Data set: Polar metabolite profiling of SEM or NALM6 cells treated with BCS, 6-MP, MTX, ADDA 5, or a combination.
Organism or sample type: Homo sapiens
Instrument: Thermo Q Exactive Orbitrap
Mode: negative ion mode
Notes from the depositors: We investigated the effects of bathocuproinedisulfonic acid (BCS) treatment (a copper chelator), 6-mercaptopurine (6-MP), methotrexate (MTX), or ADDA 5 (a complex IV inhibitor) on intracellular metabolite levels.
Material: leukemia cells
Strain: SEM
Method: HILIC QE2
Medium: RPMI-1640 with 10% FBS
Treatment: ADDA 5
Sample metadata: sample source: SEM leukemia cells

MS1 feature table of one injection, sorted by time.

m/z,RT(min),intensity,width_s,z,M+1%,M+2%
355.034,8.88,2.5e5,9,-,-,-
368.089,8.88,2.1e5,9,-,-,-
309.064,8.88,2.9e6,18,1,10,-
372.023,8.88,6.2e5,15,-,-,-
353.071,8.88,5.0e5,10,1,14,-
284.041,8.88,4.1e5,11,-,-,-
294.083,8.88,3.7e5,13,-,-,-
373.045,8.88,3.4e5,9,1,21,-
128.000,8.88,2.4e5,29,-,-,-
331.089,8.88,2.1e5,9,-,-,-
318.096,8.90,4.4e5,9,-,-,-
469.101,8.90,3.5e5,13,-,-,-
291.072,8.90,1.4e6,19,-,-,-
124.000,8.90,5.4e5,32,-,-,-
154.063,8.90,4.3e5,22,-,-,-
145.010,8.90,3.3e5,15,-,-,-
251.078,8.90,2.7e5,23,-,-,-
407.084,8.90,2.3e5,15,-,-,-
166.055,8.90,2.0e5,13,-,-,-
165.097,8.93,6.7e5,10,-,-,-
280.029,8.93,6.0e5,14,-,-,-
377.054,8.93,5.0e5,11,-,-,-
287.041,8.93,4.7e5,19,1,21,-
165.051,8.93,3.7e5,6,-,-,-
252.034,8.93,3.4e5,14,-,-,-
159.031,8.93,3.1e5,15,-,-,-
162.042,8.93,2.6e5,24,-,-,-
246.062,8.93,2.6e5,19,-,-,-
229.083,8.93,2.4e5,11,-,-,-
451.090,8.93,2.1e5,14,-,-,-
336.063,8.95,5.7e5,15,-,-,-
335.082,8.95,2.3e5,16,-,-,-
439.091,8.95,1.9e6,10,1,16,-
165.050,8.95,7.8e5,13,-,-,-
163.075,8.95,6.4e5,22,-,-,-
199.983,8.95,5.8e5,29,-,-,-
123.010,8.95,3.7e5,24,-,-,-
229.036,8.95,3.6e5,16,-,-,-
382.080,8.95,3.5e5,16,-,-,-
193.036,8.95,3.5e5,13,-,-,-
136.042,8.95,2.3e5,26,-,-,-
138.987,8.95,2.2e5,26,-,-,-
144.970,8.95,2.2e5,12,-,-,-
565.945,8.95,2.0e5,16,-,-,-
426.080,8.95,2.0e5,11,-,-,-
106.997,8.95,1.9e5,22,-,-,-
247.046,8.97,1.4e6,15,1,10,-
438.094,8.97,4.7e5,10,-,-,-
367.069,8.97,2.1e5,9,-,-,-
151.005,8.98,2.6e6,15,1,8,-
334.078,8.98,2.1e6,16,-,-,-
255.993,8.98,3.9e5,14,-,-,-
382.068,8.98,3.6e5,15,-,-,-
92.048,8.98,3.6e5,12,-,-,-
145.022,8.98,3.5e5,12,-,-,-
172.026,8.98,2.3e5,28,-,-,-
377.084,8.98,2.3e5,17,-,-,-
167.006,8.98,2.1e5,22,-,-,-
171.042,8.98,2.1e5,12,-,-,-
320.965,9.00,3.8e5,16,-,-,-
168.014,9.00,2.7e6,12,-,-,-
335.062,9.00,1.8e6,13,-,-,-
383.064,9.00,1.5e6,16,1,17,-
133.042,9.00,1.4e6,15,-,-,-
307.048,9.00,7.7e5,13,1,11,33
139.053,9.00,6.9e5,16,-,-,-
168.055,9.00,6.0e5,13,-,-,-
276.073,9.00,5.0e5,26,-,-,-
436.082,9.00,4.9e5,17,-,-,-
325.998,9.00,3.1e5,14,-,-,-
377.073,9.00,2.8e5,14,-,-,-
380.064,9.00,2.7e5,17,-,-,-
155.994,9.00,2.7e5,28,-,-,-
454.057,9.00,2.7e5,19,-,-,-
356.111,9.00,2.2e5,15,-,-,-
212.003,9.00,2.1e5,10,-,-,-
137.008,9.00,2.1e5,12,-,-,-
381.084,9.00,2.0e5,16,-,-,-
124.018,9.00,1.9e5,15,-,-,-
563.950,9.02,1.4e6,21,1,25,-
428.095,9.03,6.4e5,26,1,23,-
321.081,9.03,6.3e5,15,-,-,-
419.064,9.03,5.1e5,10,1,18,-
152.990,9.03,4.9e5,29,-,-,-
465.070,9.03,3.5e5,11,1,18,-
381.049,9.03,2.5e5,14,-,-,-
143.109,9.03,2.4e5,24,-,-,-
401.057,9.03,2.2e5,18,-,-,-
280.068,9.03,2.0e5,23,-,-,-
167.000,9.03,1.9e5,13,-,-,-
435.079,9.05,2.5e6,19,-,-,-
351.038,9.05,2.5e5,16,-,-,-
271.057,9.05,1.0e6,15,-,-,-
166.055,9.05,2.4e5,10,-,-,-
164.058,9.05,2.4e5,12,-,-,-
274.972,9.05,2.4e5,17,-,-,-
169.063,9.08,1.9e6,19,1,7,-
212.076,9.08,1.1e6,37,1,10,-
346.056,9.08,8.8e5,10,1,16,-
363.038,9.08,5.6e5,12,1,12,-
246.034,9.08,3.5e5,15,1,28,-
379.033,9.08,2.4e5,8,-,-,-
142.016,9.08,2.1e5,29,-,-,-
687.095,9.08,2.0e5,10,-,-,-
445.044,9.08,2.0e5,7,-,-,-
383.986,9.10,5.1e5,11,-,-,-
409.044,9.10,4.8e5,9,1,21,-
333.028,9.10,2.4e5,7,-,-,-
89.024,9.10,1.2e6,37,-,-,-
391.033,9.10,9.5e5,9,1,14,-
319.048,9.10,5.0e5,7,-,-,-
144.032,9.10,2.7e5,16,-,-,-
408.060,9.10,2.7e5,11,-,-,-
407.064,9.10,2.3e5,9,-,-,-
116.984,9.10,2.2e5,25,-,-,-
102.028,9.10,2.1e5,9,-,-,-
245.031,9.12,3.1e6,16,-,-,-
662.104,9.12,2.2e6,8,1,24,8
540.054,9.12,1.6e6,10,1,16,6
177.030,9.13,3.6e6,4,-,-,-
151.053,9.13,2.4e6,15,-,-,-
349.059,9.13,1.4e6,6,1,15,-
149.037,9.13,1.2e6,15,-,-,-
121.042,9.13,7.6e5,16,-,-,-
317.033,9.13,4.7e5,7,-,-,-
171.031,9.13,4.5e5,16,-,-,-
76.970,9.13,3.6e5,21,-,-,-
109.042,9.13,3.6e5,23,-,-,-
348.062,9.13,3.5e5,7,-,-,-
168.044,9.13,2.9e5,10,-,-,-
281.471,9.13,2.1e5,16,-,-,-
185.113,9.13,2.0e5,9,-,-,-
156.014,9.13,2.0e5,22,-,-,-
449.075,9.14,4.9e5,7,1,16,-
347.043,9.14,4.2e5,7,1,19,-
429.049,9.14,2.5e5,6,-,-,-
266.088,9.14,2.4e5,29,-,-,-
233.031,9.14,2.1e5,10,-,-,-
374.042,9.15,2.1e6,35,-,-,-
387.038,9.15,7.6e5,6,1,9,34
88.988,9.15,7.0e5,21,-,-,-
137.037,9.15,6.9e5,19,-,-,-
123.058,9.15,6.9e5,10,-,-,-
126.021,9.15,5.6e5,18,-,-,-
116.037,9.15,3.4e5,12,-,-,-
155.001,9.15,3.4e5,13,-,-,-
392.053,9.15,3.2e5,7,-,-,-
386.042,9.15,2.8e5,4,-,-,-
333.047,9.15,2.7e5,14,-,-,-
260.993,9.15,2.4e5,7,-,-,-
341.073,9.15,2.2e5,6,-,-,-
468.057,9.15,2.0e5,4,-,-,-
360.094,9.15,1.9e5,14,-,-,-
119.036,9.17,3.6e6,13,-,-,-
838.140,9.17,2.4e6,12,1,42,-
175.089,9.17,1.9e6,4,-,-,-
261.062,9.17,8.1e5,32,-,-,-
379.052,9.17,5.6e5,10,-,-,-
263.041,9.17,5.4e5,28,-,-,-
608.943,9.17,5.3e5,16,-,-,-
365.036,9.17,4.6e5,7,-,-,-
131.000,9.17,4.5e5,10,-,-,-
395.084,9.17,3.0e5,6,-,-,-
461.075,9.17,2.9e5,7,-,-,-
390.037,9.17,2.9e5,11,-,-,-
390.998,9.17,2.9e5,4,-,-,-
447.060,9.17,2.9e5,7,-,-,-
264.073,9.17,2.7e5,8,-,-,-
232.047,9.17,2.5e5,7,-,-,-
522.089,9.17,2.5e5,7,-,-,-
276.988,9.17,2.3e5,6,-,-,-
448.078,9.17,1.9e5,7,-,-,-
321.095,9.17,1.9e5,6,-,-,-
127.053,9.20,1.5e6,16,-,-,-
203.021,9.20,1.0e6,19,-,-,-
273.073,9.20,4.5e5,4,-,-,-
373.028,9.20,4.2e5,4,-,-,-
479.086,9.20,3.2e5,7,-,-,-
259.985,9.20,3.2e5,8,-,-,-
387.068,9.20,2.8e5,6,-,-,-
234.063,9.20,2.6e5,4,-,-,-
293.040,9.20,2.5e5,3,-,-,-
243.062,9.20,2.5e5,4,-,-,-
607.939,9.22,1.8e6,15,-,-,-
86.000,9.22,1.6e6,7,-,-,-
300.040,9.22,1.3e6,8,1,3,-
369.004,9.22,9.0e5,12,1,8,-
117.021,9.22,8.0e5,41,-,-,-
303.083,9.22,3.1e5,4,-,-,-
344.062,9.22,3.0e5,4,-,-,-
290.089,9.22,2.9e5,4,-,-,-
497.097,9.22,2.7e5,4,-,-,-
217.047,9.25,2.2e6,10,-,-,-
157.015,9.25,1.3e6,26,-,-,-
386.066,9.25,6.2e5,4,-,-,-
363.057,9.25,6.0e5,13,-,-,-
393.079,9.25,4.4e5,9,1,6,-
308.981,9.25,4.3e5,4,-,-,-
407.013,9.25,3.9e5,19,-,-,-
571.055,9.25,3.6e5,4,-,-,-
343.077,9.25,3.3e5,4,-,-,-
456.025,9.25,3.2e5,14,-,-,-
345.046,9.25,3.0e5,4,-,-,-
375.003,9.27,1.4e6,15,-,-,-
72.993,9.27,9.0e5,12,-,-,-
230.067,9.27,8.1e5,7,-,-,-
273.072,9.27,4.8e5,4,-,-,-
322.022,9.27,4.6e5,7,-,-,-
390.050,9.27,4.2e5,4,-,-,-
333.068,9.27,3.9e5,4,-,-,-
346.042,9.27,3.3e5,4,-,-,-
249.062,9.30,5.9e5,4,-,-,-
275.041,9.30,4.6e5,4,-,-,-
609.938,9.30,3.5e5,14,-,-,-
85.029,9.32,3.4e6,38,-,-,-
99.009,9.32,3.4e6,35,-,-,-
231.063,9.32,2.0e6,9,-,-,-
229.977,9.32,1.7e6,9,-,-,-
170.010,9.32,1.4e6,15,-,-,-
549.058,9.32,5.5e5,21,1,16,-
387.068,9.32,4.5e5,4,-,-,-
373.089,9.32,3.8e5,4,-,-,-
86.001,9.34,2.6e6,16,-,-,-
353.993,9.34,1.3e6,12,-,-,-
253.003,9.34,9.6e5,19,-,-,-
303.466,9.34,6.6e5,20,-,-,-
274.057,9.34,5.1e5,10,-,-,-
112.990,9.37,1.7e6,26,-,-,-
88.012,9.37,1.6e6,15,-,-,-
131.036,9.37,1.2e6,23,-,-,-
176.091,9.37,9.3e5,12,-,-,-
393.014,9.37,7.8e5,6,-,-,-
389.013,9.37,6.1e5,22,-,-,-
249.062,9.37,6.0e5,4,-,-,-
348.058,9.37,5.5e5,15,-,-,-
423.079,9.37,4.4e5,7,-,-,-
342.058,9.37,4.4e5,15,-,-,-
406.009,9.39,2.3e6,28,-,-,-
213.982,9.39,9.4e5,19,-,-,-
115.038,9.39,6.6e5,15,-,-,-
374.054,9.39,5.8e5,4,-,-,-
472.056,9.39,5.7e5,13,-,-,-
397.111,9.39,4.5e5,13,-,-,-
310.078,9.39,4.4e5,4,-,-,-
441.090,9.39,3.0e5,4,-,-,-
131.048,9.42,1.3e6,13,-,-,-
369.057,9.42,5.2e5,4,-,-,-
73.029,9.44,1.2e6,22,-,-,-
234.992,9.44,1.1e6,6,-,-,-
231.052,9.44,8.6e5,4,-,-,-
432.061,9.44,7.6e5,11,-,-,-
332.076,9.44,5.3e5,56,-,-,-
139.005,9.44,5.0e5,10,-,-,-
396.971,9.44,4.0e5,9,-,-,-
240.063,9.44,3.9e5,9,-,-,-
496.095,9.44,3.5e5,13,-,-,-
365.037,9.44,3.3e5,4,-,-,-
410.103,9.44,3.2e5,28,-,-,-
272.089,9.47,1.1e6,56,-,-,-
135.946,9.47,4.6e5,9,-,-,-
391.089,9.47,4.1e5,25,-,-,-
236.998,9.47,3.8e5,4,-,-,-
375.015,9.47,3.2e5,4,-,-,-
235.046,9.47,3.2e5,4,-,-,-
445.075,9.47,2.9e5,4,-,-,-
339.094,9.47,2.8e5,4,-,-,-
291.072,9.49,4.6e5,12,-,-,-
72.993,9.49,3.9e5,10,-,-,-
308.981,9.49,3.7e5,4,-,-,-
292.074,9.49,3.5e5,4,-,-,-
383.977,9.49,3.5e5,19,-,-,-
379.088,9.49,3.3e5,16,1,10,-
183.031,9.51,7.9e5,9,-,-,-
570.998,9.51,3.5e5,4,-,-,-
437.021,9.51,3.3e5,4,-,-,-
229.036,9.51,2.9e5,6,-,-,-
403.100,9.51,2.9e5,10,-,-,-
535.076,9.51,2.9e5,16,-,-,-
322.981,9.51,2.8e5,4,-,-,-
450.090,9.51,2.7e5,19,-,-,-
322.050,9.51,2.7e5,12,-,-,-
237.062,9.51,2.7e5,4,-,-,-
395.084,9.51,2.6e5,4,-,-,-
316.068,9.51,2.5e5,4,-,-,-
397.964,9.51,2.5e5,6,-,-,-
279.072,9.51,2.4e5,4,-,-,-
254.991,9.53,7.9e5,7,-,-,-
327.047,9.54,3.5e6,12,1,13,2
255.063,9.54,2.2e6,9,1,10,-
135.058,9.54,2.1e6,10,-,-,-
247.046,9.54,1.9e6,19,1,15,-
337.089,9.54,1.5e6,12,1,14,-
292.068,9.54,1.1e6,20,-,-,-
290.991,9.54,9.7e5,22,-,-,-
345.058,9.54,9.0e5,15,-,-,-
461.075,9.54,8.2e5,9,1,11,-
242.068,9.54,6.8e5,12,-,-,-
392.052,9.54,6.4e5,10,-,-,-
188.057,9.54,6.3e5,7,-,-,-
229.047,9.54,5.8e5,6,-,-,-
293.052,9.54,5.2e5,30,-,-,-
140.037,9.54,4.6e5,15,-,-,-
373.029,9.54,3.7e5,13,-,-,-
489.070,9.54,3.5e5,12,-,-,-
314.052,9.54,3.3e5,10,-,-,-
281.051,9.54,3.0e5,4,-,-,-
347.043,9.54,2.8e5,16,-,-,-
284.268,9.54,2.6e5,4,-,-,-
460.079,9.54,2.5e5,4,-,-,-
389.034,9.54,2.3e5,10,-,-,-
511.065,9.54,2.3e5,4,-,-,-
243.062,9.54,2.2e5,4,-,-,-
321.083,9.54,2.2e5,39,-,-,-
232.047,9.54,2.1e5,7,-,-,-
321.047,9.56,1.5e6,27,-,-,-
153.068,9.56,6.9e5,10,-,-,-
219.052,9.56,6.8e5,18,-,-,-
389.084,9.56,4.6e5,9,-,-,-
262.057,9.56,4.1e5,21,-,-,-
224.044,9.56,4.0e5,5,-,-,-
201.041,9.56,3.8e5,10,-,-,-
468.100,9.56,3.2e5,12,-,-,-
535.027,9.56,2.8e5,30,-,-,-
381.067,9.56,2.2e5,4,-,-,-
373.057,9.56,2.0e5,4,-,-,-
122.026,9.56,2.0e5,10,-,-,-
393.049,9.59,2.1e6,12,1,18,-
277.045,9.59,4.2e5,6,-,-,-
338.073,9.59,3.6e5,40,-,-,-
170.011,9.59,3.5e5,20,-,-,-
392.065,9.59,3.4e5,11,-,-,-
295.068,9.59,3.4e5,12,-,-,-
327.034,9.59,3.2e5,11,-,-,-
278.053,9.59,2.3e5,4,-,-,-
390.999,9.59,2.3e5,6,-,-,-
337.079,9.59,2.2e5,9,-,-,-
319.070,9.59,2.0e5,4,-,-,-
305.052,9.61,3.5e6,28,-,-,-
278.060,9.61,1.1e6,17,1,14,-
339.057,9.61,7.5e5,12,-,-,-
88.004,9.61,4.6e5,45,-,-,-
168.014,9.61,4.4e5,23,-,-,-
259.057,9.61,3.1e5,6,-,-,-
408.060,9.61,2.5e5,15,-,-,-
337.991,9.61,2.5e5,9,-,-,-
426.938,9.61,2.3e5,51,-,-,-
115.078,9.61,2.0e5,15,-,-,-
534.124,9.63,1.0e6,13,1,25,-
102.056,9.64,3.2e6,6,1,8,-
111.010,9.64,2.8e6,69,-,-,-
175.032,9.64,2.7e6,9,-,-,-
573.032,9.64,9.9e5,15,1,23,-
175.039,9.64,8.9e5,7,-,-,-
249.062,9.64,7.7e5,15,1,16,-
319.079,9.64,6.9e5,38,-,-,-
259.046,9.64,4.6e5,11,-,-,-
545.138,9.64,3.9e5,13,1,37,-
324.066,9.64,3.0e5,31,-,-,-
322.078,9.64,2.8e5,26,-,-,-
337.042,9.64,2.6e5,25,-,-,-
505.065,9.64,2.5e5,18,-,-,-
362.993,9.64,2.4e5,6,-,-,-
251.041,9.64,2.2e5,18,-,-,-
344.061,9.66,7.2e5,10,-,-,-
317.033,9.66,4.6e5,13,-,-,-
130.016,9.66,4.4e5,29,-,-,-
287.041,9.66,3.5e5,13,-,-,-
208.047,9.66,3.2e5,13,-,-,-
118.016,9.66,2.9e5,18,-,-,-
431.095,9.66,2.6e5,52,-,-,-
108.043,9.66,2.5e5,10,-,-,-
568.130,9.66,2.5e5,15,-,-,-
362.110,9.66,2.4e5,20,-,-,-
323.062,9.69,2.2e6,32,-,-,-
152.061,9.69,1.6e6,10,-,-,-
104.036,9.69,7.4e5,15,-,-,-
175.041,9.69,5.5e5,7,-,-,-
276.073,9.69,4.5e5,16,-,-,-
210.035,9.69,4.1e5,20,-,-,-
358.091,9.69,3.3e5,13,-,-,-
332.063,9.69,2.6e5,18,-,-,-
589.027,9.70,5.5e5,12,1,26,5
396.999,9.71,2.0e6,13,1,22,4
214.049,9.71,1.7e6,12,-,-,-
409.099,9.71,1.3e6,37,-,-,-
168.029,9.71,9.8e5,12,-,-,-
550.118,9.71,6.6e5,14,1,30,10
161.010,9.71,4.8e5,34,-,-,-
315.081,9.71,4.5e5,7,-,-,-
125.026,9.71,4.3e5,42,-,-,-
505.144,9.71,2.1e5,9,1,37,-
329.112,9.73,7.3e5,8,1,13,-
101.025,9.73,3.4e6,12,-,-,-
74.025,9.73,7.8e5,18,-,-,-
262.018,9.73,6.2e5,10,1,13,-
580.066,9.73,3.3e5,10,1,46,-
407.084,9.73,2.9e5,15,-,-,-
86.025,9.73,2.8e5,22,-,-,-
361.100,9.73,2.4e5,12,-,-,-
291.008,9.73,2.2e5,11,-,-,-
